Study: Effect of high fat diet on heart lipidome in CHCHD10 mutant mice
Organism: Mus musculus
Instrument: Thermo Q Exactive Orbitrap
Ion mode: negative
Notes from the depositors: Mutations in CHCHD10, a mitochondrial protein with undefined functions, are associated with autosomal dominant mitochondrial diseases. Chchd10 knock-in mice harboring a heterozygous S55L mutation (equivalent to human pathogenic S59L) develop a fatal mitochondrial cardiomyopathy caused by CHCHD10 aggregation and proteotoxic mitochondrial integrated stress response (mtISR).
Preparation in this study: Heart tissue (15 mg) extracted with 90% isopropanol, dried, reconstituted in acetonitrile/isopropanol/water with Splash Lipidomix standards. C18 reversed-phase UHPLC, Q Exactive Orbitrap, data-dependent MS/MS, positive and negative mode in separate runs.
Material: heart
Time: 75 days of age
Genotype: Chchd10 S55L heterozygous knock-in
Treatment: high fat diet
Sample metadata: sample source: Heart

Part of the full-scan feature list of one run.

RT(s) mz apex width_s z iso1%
856 994.5219 1.1e5 12 1 64
856 854.4962 1.1e5 16 1 77
856 1062.5070 8.9e4 10 1 49
856 1146.5117 7.9e4 15 1 53
856 1157.4796 5.9e4 14 1 67
856 948.4955 4.5e4 12 - -
856 975.5143 4.4e4 11 - -
856 1043.4977 4.3e4 12 - -
856 1163.4952 3.9e4 19 1 74
856 1225.4652 3.7e4 12 - -
856 1134.4788 3.6e4 12 - -
857 814.5403 2.5e5 14 - -
857 1140.4932 9.0e4 15 1 73
857 749.5441 6.6e4 13 1 51
857 1015.6395 5.9e4 14 1 79
857 1002.5064 5.4e4 13 - -
857 1068.4931 4.8e4 19 1 72
857 1112.4978 4.4e4 18 - -
857 1085.4822 3.6e4 15 - -
858 1130.4796 4.4e4 21 1 70
858 1056.5285 3.9e4 14 1 86
858 1156.4672 3.3e4 16 - -
860 922.4842 6.4e4 15 - -
860 795.5157 6.0e4 14 1 39
860 689.0036 4.1e4 7 - -
860 1107.4746 3.6e4 19 - -
860 1065.9956 3.3e4 61 - -
860 1162.4827 3.2e4 12 - -
861 632.4924 1.3e5 11 1 42
861 734.4762 1.3e5 13 1 50
861 880.5092 4.7e4 14 - -
861 857.5875 3.3e4 6 - -
862 1077.4574 3.8e4 20 - -
862 633.8849 3.5e4 43 - -
863 987.4773 1.1e5 13 1 56
863 1061.4881 9.8e4 22 - -
863 1055.4610 7.2e4 12 1 44
863 1308.6032 5.1e4 14 - -
863 1129.4738 4.3e4 20 - -
864 993.4934 2.5e5 13 1 60
864 915.4777 1.1e5 13 1 56
864 977.4756 7.0e4 11 1 55
864 957.4428 3.5e4 11 - -
864 999.4466 3.3e4 13 1 92
866 942.4957 3.5e5 13 1 52
866 1010.4813 1.0e5 15 1 66
866 1078.4670 5.8e4 13 1 72
866 958.4704 3.3e4 12 - -
866 214.3822 3.3e4 8 - -
867 793.5023 1.4e5 12 1 59
867 1307.5995 6.3e4 18 - -
867 1027.4724 4.5e4 14 - -
867 1123.4498 3.6e4 8 1 70
867 653.2966 3.5e4 12 - -
868 878.4959 8.6e4 9 1 50
868 248.9215 4.4e4 20 - -
869 736.4930 1.4e5 12 1 37
870 1165.7207 8.2e4 13 1 69
870 983.4621 6.4e4 18 - -
870 1026.4689 4.8e4 16 - -
870 1213.7424 4.0e4 8 - -
870 895.4853 3.9e4 9 - -
871 967.4959 9.0e4 13 - -
871 1050.4410 4.4e4 12 1 105
871 884.4484 3.4e4 12 - -
873 1036.4983 1.5e5 13 1 46
873 941.4902 1.4e5 18 - -
873 1104.4850 7.4e4 13 1 49
873 1009.4738 7.1e4 20 - -
873 896.4664 5.2e4 13 1 49
873 1103.4695 4.4e4 13 - -
873 1025.4650 4.4e4 6 - -
873 1098.4689 3.3e4 6 1 46
873 982.4529 3.2e4 11 - -
874 1019.5093 3.0e5 14 1 57
874 1271.7478 2.1e5 13 1 69
874 828.4804 1.7e5 13 1 57
874 821.5344 1.6e5 12 1 66
874 1087.4961 1.3e5 12 1 42
874 1013.4922 1.2e5 13 1 58
874 768.4978 9.1e4 11 1 52
874 1081.4808 8.0e4 13 1 49
874 1003.4949 7.1e4 14 1 51
874 1035.4835 5.6e4 13 - -
874 1053.4920 5.0e4 12 1 43
874 985.4585 4.2e4 14 1 44
874 299.9187 3.8e4 31 - -
874 220.8861 3.7e4 12 - -
874 1024.4642 3.2e4 10 - -
874 1149.4641 3.2e4 17 1 59
875 968.5118 4.0e5 13 1 49
875 848.5451 3.1e5 13 1 63
875 1197.7482 1.2e5 12 1 63
875 791.5180 6.6e4 11 1 52
875 1339.7331 6.0e4 11 1 68
875 669.4503 4.9e4 16 - -
875 916.5325 4.2e4 14 1 69
875 981.5055 4.1e4 9 1 72
875 892.5332 3.4e4 14 - -
875 1028.4672 3.4e4 13 1 57
